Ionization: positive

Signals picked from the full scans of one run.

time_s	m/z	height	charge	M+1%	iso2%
957	395.232	1.5e1	-	-	-
957	715.204	1.4e1	-	-	-
958	622.629	5.9e1	-	-	-
958	652.678	3.4e1	-	-	-
958	534.514	3.4e1	-	-	-
958	563.530	3.1e1	-	-	-
958	686.655	2.9e1	-	-	-
958	492.461	1.7e1	-	-	-
958	112.091	1.6e1	-	-	-
958	673.594	1.3e1	-	-	-
958	685.635	1.0e1	-	-	-
958	650.656	5.2e1	-	-	-
958	662.657	4.1e1	-	-	-
958	553.551	3.7e1	-	-	-
958	136.023	3.1e1	-	-	-
958	509.491	2.4e1	-	-	-
958	682.651	2.1e1	-	-	-
958	701.675	1.8e1	-	-	-
958	715.185	1.7e1	-	-	-
958	514.525	1.5e1	-	-	-
958	558.493	1.5e1	-	-	-
959	554.558	5.7e1	-	-	-
959	590.561	5.2e1	-	-	-
959	648.647	4.9e1	1	65	-
959	565.553	4.2e1	-	-	-
959	583.599	2.7e1	-	-	-
959	284.912	2.2e1	-	-	-
959	245.889	2.1e1	-	-	-
959	586.528	2.1e1	-	-	-
959	663.672	2.0e1	-	-	-
959	542.576	1.8e1	-	-	-
959	101.015	1.8e1	-	-	-
959	486.514	1.4e1	-	-	-
959	655.599	1.4e1	-	-	-
959	606.594	6.0e1	-	-	-
959	690.702	3.3e1	-	-	-
959	692.713	2.1e1	-	-	-
959	482.467	1.9e1	-	-	-
959	529.237	1.2e1	-	-	-
959	157.092	1.1e1	-	-	-
959	734.754	1.0e1	-	-	-
960	623.636	3.4e1	-	-	-
960	597.608	2.4e1	-	-	-
960	480.466	1.9e1	-	-	-
960	466.423	1.6e1	-	-	-
960	313.496	2.5e1	-	-	-
960	758.744	1.2e1	-	-	-
961	228.200	5.3e1	-	-	-
961	582.603	5.1e1	-	-	-
961	554.564	5.1e1	-	-	-
961	644.613	4.1e1	-	-	-
961	570.595	2.9e1	-	-	-
961	506.472	2.8e1	-	-	-
961	508.493	2.8e1	-	-	-
961	672.651	2.7e1	-	-	-
961	498.505	2.6e1	-	-	-
961	171.154	1.3e1	-	-	-
961	101.010	9.9e0	-	-	-
961	310.825	5.4e1	-	-	-
961	332.296	4.1e1	-	-	-
961	528.555	2.1e1	-	-	-
961	571.497	1.5e1	-	-	-
962	368.299	3.1e1	-	-	-
962	642.595	2.9e1	-	-	-
962	182.192	2.8e1	-	-	-
962	559.505	2.3e1	-	-	-
962	492.274	2.1e1	-	-	-
962	542.562	1.9e1	-	-	-
962	485.301	1.3e1	-	-	-
962	468.443	1.1e1	-	-	-
962	310.738	6.0e1	-	-	-
962	200.168	4.5e1	-	-	-
962	714.678	2.4e1	-	-	-
962	706.708	2.2e1	-	-	-
962	555.584	1.9e1	-	-	-
963	537.517	2.9e1	-	-	-
964	596.607	5.1e1	-	-	-
964	621.604	4.1e1	-	-	-
964	588.557	3.9e1	-	-	-
964	641.590	3.1e1	-	-	-
964	145.958	2.5e1	-	-	-
964	523.498	1.9e1	-	-	-
964	673.639	1.6e1	-	-	-
964	540.551	4.3e1	-	-	-
964	591.558	3.3e1	-	-	-
964	561.516	2.4e1	-	-	-
964	598.635	1.8e1	-	-	-
964	115.968	1.2e1	-	-	-
965	602.570	4.6e1	-	-	-
965	646.630	4.4e1	-	-	-
965	565.544	4.3e1	-	-	-
965	561.506	2.0e1	-	-	-
965	693.701	1.9e1	-	-	-
965	573.514	1.7e1	-	-	-
965	548.520	3.5e1	-	-	-
965	647.625	2.6e1	-	-	-
965	704.704	2.5e1	-	-	-
965	672.662	2.3e1	-	-	-
965	716.714	1.9e1	-	-	-
965	339.352	1.2e1	-	-	-
965	517.433	9.3e0	-	-	-
966	595.602	4.3e1	-	-	-
966	581.582	4.0e1	-	-	-
966	534.506	3.7e1	-	-	-
966	522.498	3.6e1	-	-	-
966	563.532	3.2e1	-	-	-
966	603.556	3.1e1	-	-	-
966	680.690	3.0e1	-	-	-
966	724.648	1.0e1	-	-	-
966	564.562	5.7e1	-	-	-
966	662.652	3.8e1	-	-	-
966	525.514	2.4e1	-	-	-
966	273.174	1.9e1	-	-	-
966	472.482	1.3e1	-	-	-
967	590.566	5.6e1	-	-	-
967	509.481	1.8e1	-	-	-
967	391.288	1.8e1	-	-	-
967	143.963	5.4e1	-	-	-
967	507.278	4.9e1	-	-	-
967	510.500	3.7e1	-	-	-
967	551.541	3.3e1	-	-	-
967	656.606	2.4e1	-	-	-
968	406.332	2.9e1	-	-	-
968	549.503	2.8e1	-	-	-
968	558.497	2.5e1	-	-	-
968	732.737	1.9e1	-	-	-
968	513.526	1.4e1	-	-	-
968	453.788	1.1e1	-	-	-
968	141.952	1.1e1	-	-	-
968	616.580	4.5e1	-	-	-
968	554.575	4.1e1	-	-	-
968	284.919	1.4e1	-	-	-
969	610.622	5.3e1	-	-	-
969	576.550	5.1e1	-	-	-
969	638.647	4.5e1	-	-	-
969	624.643	3.7e1	-	-	-
969	111.522	3.6e1	-	-	-
969	506.481	1.9e1	-	-	-
969	636.642	5.6e1	-	-	-
969	652.655	4.5e1	-	-	-
969	650.665	4.4e1	-	-	-
969	591.573	2.8e1	-	-	-
969	684.645	2.6e1	-	-	-
969	597.620	2.2e1	-	-	-
969	527.526	1.7e1	-	-	-
969	705.658	1.4e1	-	-	-
970	582.603	5.9e1	-	-	-
970	618.603	5.2e1	-	-	-
970	136.025	3.0e1	-	-	-
970	605.583	4.2e1	-	-	-
970	644.617	3.5e1	-	-	-
970	586.535	2.8e1	-	-	-
970	542.581	2.3e1	-	-	-
970	521.479	2.2e1	-	-	-
970	291.219	1.4e1	-	-	-
971	554.567	4.8e1	-	-	-
971	146.984	3.8e1	-	-	-
971	588.557	3.6e1	-	-	-
971	565.552	3.5e1	-	-	-
971	560.515	3.2e1	-	-	-
971	704.697	2.7e1	-	-	-
971	569.593	2.4e1	-	-	-
971	533.488	1.9e1	-	-	-
971	198.187	1.8e1	-	-	-
971	626.555	1.8e1	-	-	-
971	254.257	1.7e1	-	-	-
971	494.464	1.6e1	-	-	-
971	171.150	1.4e1	-	-	-
971	215.125	1.2e1	-	-	-
971	518.276	1.0e1	-	-	-
971	250.181	4.7e1	-	-	-
971	243.885	2.8e1	-	-	-
971	537.525	2.5e1	-	-	-
971	633.630	2.3e1	-	-	-
971	665.673	2.2e1	-	-	-
972	630.600	3.7e1	-	-	-
972	496.486	2.6e1	-	-	-
972	656.624	2.5e1	-	-	-
972	561.522	2.0e1	-	-	-
972	528.553	1.7e1	-	-	-
972	596.608	4.8e1	-	-	-
972	607.605	3.7e1	-	-	-
972	706.698	3.3e1	-	-	-
972	546.502	2.8e1	-	-	-
972	635.642	2.8e1	-	-	-
972	140.996	2.8e1	-	-	-
972	611.641	2.6e1	-	-	-
972	716.714	2.2e1	-	-	-
972	145.954	1.7e1	-	-	-
973	636.635	5.1e1	1	56	-
973	661.653	2.2e1	-	-	-
973	639.654	2.1e1	-	-	-
973	570.473	2.0e1	-	-	-
973	492.453	1.5e1	-	-	-
973	497.479	1.3e1	-	-	-
973	564.544	6.0e1	-	-	-
973	660.641	5.0e1	-	-	-
973	524.524	4.6e1	-	-	-
973	624.633	4.2e1	-	-	-
973	690.680	4.1e1	-	-	-
